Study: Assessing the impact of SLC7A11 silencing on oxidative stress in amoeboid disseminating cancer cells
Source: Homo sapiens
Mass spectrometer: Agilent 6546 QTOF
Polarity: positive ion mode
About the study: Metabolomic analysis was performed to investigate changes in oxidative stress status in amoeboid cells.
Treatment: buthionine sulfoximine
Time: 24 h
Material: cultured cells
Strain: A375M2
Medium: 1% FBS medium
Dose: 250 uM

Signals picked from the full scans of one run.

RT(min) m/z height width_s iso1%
3.41 410.024 7.5e3 6 -
3.41 1080.942 6.7e3 5 -
3.41 1014.994 6.2e3 6 24
3.43 573.946 3.1e4 9 15
3.43 129.065 2.1e4 5 -
3.43 280.897 8.3e3 10 -
3.43 727.926 7.2e3 11 24
3.43 749.905 5.9e3 11 29
3.46 545.948 3.0e4 11 16
3.46 567.930 2.3e4 12 -
3.46 273.217 1.2e4 15 -
3.46 184.115 6.1e3 17 -
3.48 154.058 2.8e4 5 -
3.48 136.047 2.4e4 5 -
3.48 115.050 1.2e4 6 -
3.48 133.073 1.1e4 7 -
3.48 176.040 7.8e3 4 -
3.49 589.913 1.2e4 14 18
3.51 242.916 1.3e4 9 -
3.51 216.896 7.8e3 17 -
3.51 743.897 6.0e3 11 -
3.53 214.154 3.2e4 6 19
3.53 136.930 1.9e4 54 -
3.53 357.248 1.2e4 9 37
3.53 568.182 8.6e3 7 -
3.53 120.953 6.1e3 19 -
3.54 141.065 2.6e4 5 -
3.54 335.093 2.6e4 6 17
3.54 110.059 2.3e4 9 7
3.54 155.117 2.2e4 10 17
3.54 527.155 1.4e4 6 -
3.54 124.075 1.3e4 10 -
3.54 471.998 1.3e4 6 -
3.54 169.132 1.2e4 10 -
3.54 127.072 1.0e4 4 -
3.54 203.149 7.3e3 5 -
3.54 406.130 6.7e3 5 -
3.56 450.016 2.3e4 7 19
3.56 365.104 2.0e4 6 -
3.56 368.021 9.7e3 5 -
3.58 346.039 3.9e4 5 -
3.58 198.088 2.9e4 4 -
3.58 228.169 2.1e4 5 -
3.58 343.232 1.9e4 8 20
3.58 144.101 1.8e4 6 -
3.58 549.969 1.7e4 8 -
3.58 110.071 1.4e4 5 -
3.58 119.034 1.1e4 6 -
3.58 171.075 6.5e3 4 -
3.58 577.964 6.4e3 7 -
3.58 571.951 6.3e3 6 -
3.58 328.029 5.9e3 5 -
3.59 211.143 4.0e4 6 -
3.59 428.035 4.0e4 6 14
3.59 542.066 3.7e4 4 20
3.59 152.056 3.4e4 7 -
3.59 167.092 2.8e4 5 -
3.59 199.107 2.7e4 5 -
3.59 586.029 2.4e4 5 22
3.59 160.132 2.2e4 4 -
3.59 565.964 2.2e4 6 -
3.59 465.982 2.2e4 6 19
3.59 348.069 2.0e4 5 -
3.59 303.237 1.8e4 10 19
3.59 708.076 1.7e4 5 27
3.59 286.174 1.7e4 5 -
3.59 524.055 1.5e4 5 -
3.59 324.058 1.2e4 5 -
3.59 116.070 1.1e4 6 -
3.59 862.056 1.0e4 5 32
3.59 547.955 9.5e3 5 -
3.59 612.258 9.4e3 5 -
3.59 593.959 9.0e3 5 -
3.59 142.086 8.2e3 5 -
3.59 102.054 8.1e3 8 -
3.59 170.117 7.9e3 4 -
3.59 139.097 7.8e3 5 -
3.59 113.070 7.6e3 11 -
3.59 299.133 7.4e3 5 -
3.59 884.039 7.3e3 5 34
3.59 114.091 6.8e3 6 -
3.59 135.029 6.6e3 7 -
3.59 258.144 6.5e3 5 -
3.59 250.092 6.3e3 6 -
3.59 587.945 6.2e3 6 -
3.59 141.138 6.1e3 6 -
3.59 444.030 6.0e3 7 -
3.59 127.122 6.0e3 5 -
3.61 126.054 3.5e4 13 9
3.61 313.222 3.0e4 5 23
3.61 281.123 2.0e4 9 18
3.61 252.169 1.7e4 6 20
3.61 523.995 1.6e4 6 -
3.61 567.958 1.5e4 9 -
3.61 580.013 1.2e4 6 -
3.61 361.181 1.2e4 5 -
3.61 485.342 9.0e3 6 -
3.61 702.061 8.8e3 5 32
3.61 156.101 8.6e3 5 -
3.61 352.160 7.7e3 4 -
3.61 562.001 7.5e3 5 -
3.61 293.193 7.4e3 6 -
3.61 470.259 6.2e3 4 -
3.61 169.096 5.9e3 7 -
3.63 561.943 2.0e4 9 16
3.63 545.975 1.4e4 10 21
3.63 428.285 1.4e4 5 -
3.63 150.076 7.6e3 8 -
3.63 589.940 7.1e3 11 -
3.64 583.924 1.8e4 10 14
3.64 150.054 1.6e4 5 -
3.64 371.227 1.1e4 5 27
3.64 235.118 7.2e3 10 -
3.64 122.059 6.1e3 6 -
3.64 605.906 5.8e3 12 -
3.66 405.207 1.1e4 6 -
3.66 158.117 6.4e3 9 -
3.68 110.975 6.5e3 14 -
3.68 146.026 6.3e3 13 -
3.71 264.898 8.2e3 41 -
3.74 242.916 1.8e4 22 -
3.74 145.049 1.2e4 10 -
3.74 331.996 1.2e4 16 -
3.74 162.049 9.5e3 15 -
3.74 353.977 9.2e3 15 -
3.74 132.987 7.6e3 15 -
3.74 339.989 7.0e3 15 -
3.74 375.959 6.3e3 16 -
3.76 255.132 3.2e4 11 19
3.76 195.112 1.9e4 12 19
3.76 316.123 1.4e4 12 -
3.76 156.033 8.3e3 15 -
3.76 318.007 7.9e3 14 -
3.78 226.154 3.2e4 10 16
3.78 118.086 1.3e4 15 -
3.78 181.096 1.1e4 11 15
3.81 214.927 6.7e3 13 -
3.81 340.879 6.7e3 14 -
3.83 420.864 7.1e3 8 -
3.98 334.863 6.6e3 42 -
3.99 214.927 1.1e4 7 -
4.03 288.840 6.3e3 40 -
4.04 274.896 8.6e3 42 -
4.09 209.137 7.0e3 17 -
4.14 398.885 7.7e3 29 -
4.18 326.866 6.1e3 41 -
4.21 121.050 1.3e4 35 -
4.21 218.888 1.3e4 68 -
4.23 352.872 8.6e3 49 -
4.23 436.821 7.8e3 64 -
4.26 258.881 1.2e4 52 -
4.26 304.886 8.5e3 40 -
4.28 228.923 1.1e4 42 -
4.28 198.917 6.8e3 51 -
4.31 380.867 1.0e4 40 -
4.36 302.891 3.2e4 43 -
4.36 320.851 7.6e3 39 -
4.36 286.913 6.4e3 45 -
4.38 298.869 2.1e4 42 -
4.38 130.085 1.5e4 10 -
4.38 282.892 9.5e3 38 22
4.43 246.934 4.0e4 42 -
4.43 200.937 6.9e3 114 -
4.44 268.915 8.5e3 42 -
4.44 110.008 6.9e3 36 -
4.46 278.905 1.7e4 45 -
4.46 102.942 7.2e3 70 -
4.46 109.942 6.5e3 59 -
4.51 398.886 7.9e3 13 -
4.51 375.960 6.9e3 5 -
4.53 118.086 3.6e4 4 -
4.53 331.996 2.6e4 5 -
4.53 126.054 2.0e4 9 -
4.53 353.977 1.2e4 5 -
4.53 167.092 1.1e4 5 -
4.53 922.005 1.1e4 60 28
4.53 318.007 1.1e4 5 -
4.53 140.068 1.0e4 5 -
4.53 162.049 8.3e3 5 -
4.53 339.988 7.2e3 5 -
4.53 382.919 6.4e3 6 -
4.53 337.999 5.9e3 5 -
4.54 254.185 3.2e4 5 15
4.54 252.169 6.4e3 4 -
4.56 258.144 3.7e4 5 13
4.56 241.117 2.8e4 5 13
4.56 123.055 1.9e4 6 -
4.56 136.061 1.0e4 7 -
4.56 112.050 6.9e3 28 -
4.56 484.274 6.8e3 5 -
4.58 235.118 2.6e4 5 -
4.58 286.175 9.7e3 5 -
4.59 389.964 3.1e4 7 11
4.59 109.991 1.7e4 6 -
4.59 411.945 1.7e4 7 16
4.59 375.976 1.4e4 7 -
4.59 427.911 1.2e4 6 -
4.59 134.044 1.1e4 7 -
4.59 373.987 9.8e3 5 -
4.59 154.034 9.8e3 5 -
4.59 242.000 9.0e3 8 -
4.59 389.050 7.3e3 4 -
4.59 122.059 7.0e3 8 -
4.59 211.143 6.0e3 6 -
4.61 170.012 1.6e4 7 -
4.61 220.018 1.4e4 7 -
4.61 433.927 8.1e3 8 -
4.61 214.001 6.2e3 7 -
4.64 150.054 2.2e4 10 -
4.64 402.960 7.3e3 9 -
4.66 290.960 4.3e4 9 8
4.66 100.990 2.8e4 10 -
4.66 240.998 1.9e4 8 -
4.66 113.008 1.8e4 12 -
4.66 328.907 1.7e4 12 -
4.66 135.002 1.7e4 10 -
4.66 420.855 1.2e4 92 -
4.66 418.938 1.0e4 11 -
4.66 454.908 8.2e3 9 -
4.66 242.966 7.7e3 12 -
4.66 442.837 6.2e3 10 -
4.66 440.860 6.0e3 13 -
4.66 157.033 5.8e3 8 -
4.66 418.867 5.8e3 37 -
4.68 304.948 4.0e4 12 8
4.68 326.929 3.7e4 11 7
4.68 342.895 3.1e4 12 7
4.68 348.912 2.9e4 10 -
4.68 376.892 2.9e4 204 -
4.68 262.965 2.2e4 10 -
4.68 288.971 2.2e4 10 22
4.68 398.873 1.6e4 223 -
4.68 312.941 1.4e4 10 -
4.68 240.921 1.3e4 32 -
4.68 310.952 1.1e4 11 27
4.68 118.947 9.3e3 16 -
4.68 173.011 8.4e3 9 -
4.68 334.924 8.1e3 7 -
4.68 346.994 7.9e3 9 -
4.68 150.967 7.3e3 12 -
4.68 370.894 6.0e3 9 -
4.68 460.923 6.0e3 9 -
4.69 102.925 3.1e4 102 -
4.69 219.016 2.2e4 8 -
4.69 434.843 1.7e4 84 -
4.69 456.826 1.2e4 15 -
4.69 300.912 1.1e4 11 -
4.69 353.011 1.1e4 8 -
4.69 174.990 1.1e4 10 -
4.69 207.923 6.8e3 12 -
4.69 264.898 6.7e3 10 -
4.69 418.878 6.3e3 14 -
4.71 450.809 1.0e4 19 -
4.71 118.927 8.6e3 109 -
4.71 332.935 6.6e3 10 -
4.73 200.928 2.7e4 115 -
4.73 218.909 8.8e3 69 -
4.74 254.897 6.9e3 32 -
4.78 226.896 1.2e4 78 -
4.78 314.878 7.0e3 40 -
4.79 252.864 9.3e3 91 -
4.79 396.874 6.9e3 19 -
4.81 270.874 6.1e3 32 -
4.83 154.964 3.4e4 16 -
4.83 354.886 1.4e4 16 -
4.83 330.940 6.0e3 22 -
4.84 352.907 1.8e4 19 -
4.84 486.069 6.1e3 26 -
4.86 226.154 3.7e4 22 15
4.86 130.086 1.5e4 15 -
4.86 590.801 9.7e3 168 -
4.86 314.950 8.2e3 17 26
4.86 254.148 7.6e3 16 -
4.86 136.024 7.4e3 16 -
4.86 270.975 6.7e3 12 -
4.88 110.975 4.1e4 32 -
4.88 330.928 3.5e4 16 10
4.88 368.874 2.5e4 15 9
4.88 294.141 2.1e4 27 15
4.89 230.889 8.3e3 197 -
4.89 172.039 6.4e3 12 -
4.91 150.057 2.5e4 14 -
4.91 102.054 2.3e4 12 -
4.91 363.967 1.0e4 11 -
4.91 244.995 6.0e3 22 -
4.93 104.052 3.3e4 13 -
4.93 412.860 2.2e4 207 -
4.93 396.884 6.2e3 86 -
4.96 105.000 8.0e3 11 -
4.99 214.927 1.6e4 59 -
5.03 240.998 6.7e3 11 -
5.03 418.938 6.2e3 13 -
5.04 126.936 2.2e4 48 -
5.04 139.023 1.0e4 30 -
5.04 218.949 8.3e3 17 -
5.06 233.890 6.2e3 38 -
5.06 256.886 5.8e3 38 -
5.08 219.016 8.9e3 11 27
5.09 414.839 2.7e4 99 -
5.11 117.930 1.7e4 42 -
5.11 196.916 1.1e4 67 -
5.14 258.144 8.4e3 16 -
5.14 241.117 8.2e3 12 -
5.16 195.112 1.8e4 13 15
5.18 198.036 1.1e4 9 19
5.19 922.005 1.1e4 55 -
5.21 126.970 6.0e3 12 -
5.23 121.050 1.4e4 18 -
5.23 444.890 1.3e4 14 -
5.23 111.007 1.2e4 13 -
5.23 390.966 8.0e3 15 30
5.23 107.962 6.9e3 11 -
5.23 606.864 6.4e3 15 -
5.24 428.924 1.3e4 15 -
5.24 430.901 1.3e4 15 17
5.24 139.002 1.1e4 11 -
5.24 236.997 1.0e4 13 -
5.24 423.006 8.9e3 9 -
5.24 124.990 8.2e3 13 -
5.26 406.943 4.3e4 12 11
5.26 230.980 1.1e4 14 -
5.28 582.906 6.7e3 14 -
5.28 258.109 6.3e3 16 -
5.29 481.042 1.9e4 12 22
5.29 392.954 7.8e3 13 -
5.29 215.025 6.2e3 11 -
5.31 225.017 6.1e3 23 -
5.33 274.053 1.4e4 21 23
5.34 464.978 4.2e4 44 15
5.34 396.828 6.8e3 62 -
5.36 273.062 1.4e4 8 -
5.36 296.035 6.5e3 16 -
5.38 251.079 1.3e4 7 -
5.38 640.941 7.8e3 44 -
5.38 470.992 6.8e3 22 -
5.39 152.037 4.0e4 23 -
5.39 302.891 2.2e4 138 -
5.39 450.990 1.7e4 45 15
5.39 486.958 1.5e4 25 19
5.39 275.035 1.1e4 18 -
5.39 209.058 7.9e3 21 -
5.39 523.109 6.2e3 13 -
5.41 150.057 2.7e4 19 -
5.41 291.012 8.1e3 22 -
5.41 539.077 7.2e3 14 -
5.41 508.942 5.9e3 23 -
5.43 169.096 3.4e4 36 -
5.43 123.062 1.7e4 29 -
5.43 196.916 1.0e4 25 -
5.43 368.874 9.4e3 17 -
5.44 363.091 1.7e4 42 -
5.44 472.972 6.2e3 21 -
5.46 453.316 2.9e4 35 -
5.46 341.109 1.2e4 37 -
5.46 405.026 6.9e3 11 -
5.48 330.927 1.6e4 14 -
5.48 298.869 1.3e4 35 -
5.48 352.897 6.8e3 15 -
5.49 283.211 2.6e4 36 -
5.49 374.915 7.0e3 127 -
5.51 228.923 9.8e3 136 -
5.51 454.319 8.9e3 33 28
5.51 354.885 7.9e3 16 -
5.53 124.058 1.9e4 27 -
5.56 294.141 1.4e4 19 23
5.58 181.096 1.5e4 19 18
5.58 254.149 5.9e3 18 -
5.59 226.154 3.9e4 19 14
5.59 130.086 1.3e4 16 -
5.61 628.905 6.0e3 16 -
5.63 401.007 2.0e4 16 15
5.63 269.060 7.3e3 15 -
5.64 197.127 2.6e4 43 19
5.64 398.264 1.2e4 38 15
5.64 100.039 1.2e4 16 -
5.64 257.055 7.7e3 11 -
5.64 239.042 6.7e3 47 -
5.64 352.933 6.4e3 51 -
5.66 102.054 4.0e4 17 6
5.66 239.033 2.1e4 19 15
5.66 127.086 1.7e4 15 -
5.66 436.976 1.5e4 19 -
5.66 439.112 1.0e4 12 21
5.66 127.050 9.3e3 15 -
5.68 452.943 1.4e4 17 20
5.68 156.092 1.2e4 19 -
5.68 489.094 1.1e4 22 31
5.68 377.049 6.0e3 13 -
5.69 245.050 2.8e4 17 13
5.69 399.018 1.2e4 14 -
5.69 422.989 7.9e3 18 -
5.69 451.147 7.8e3 20 -
5.71 368.075 1.2e4 15 -
5.73 173.091 1.7e4 18 -
5.73 170.029 7.2e3 18 -
5.73 235.073 5.8e3 21 -
5.76 198.024 1.4e4 19 -
5.76 329.971 9.3e3 17 -
5.78 121.991 2.1e4 15 -
5.78 297.038 1.3e4 13 17
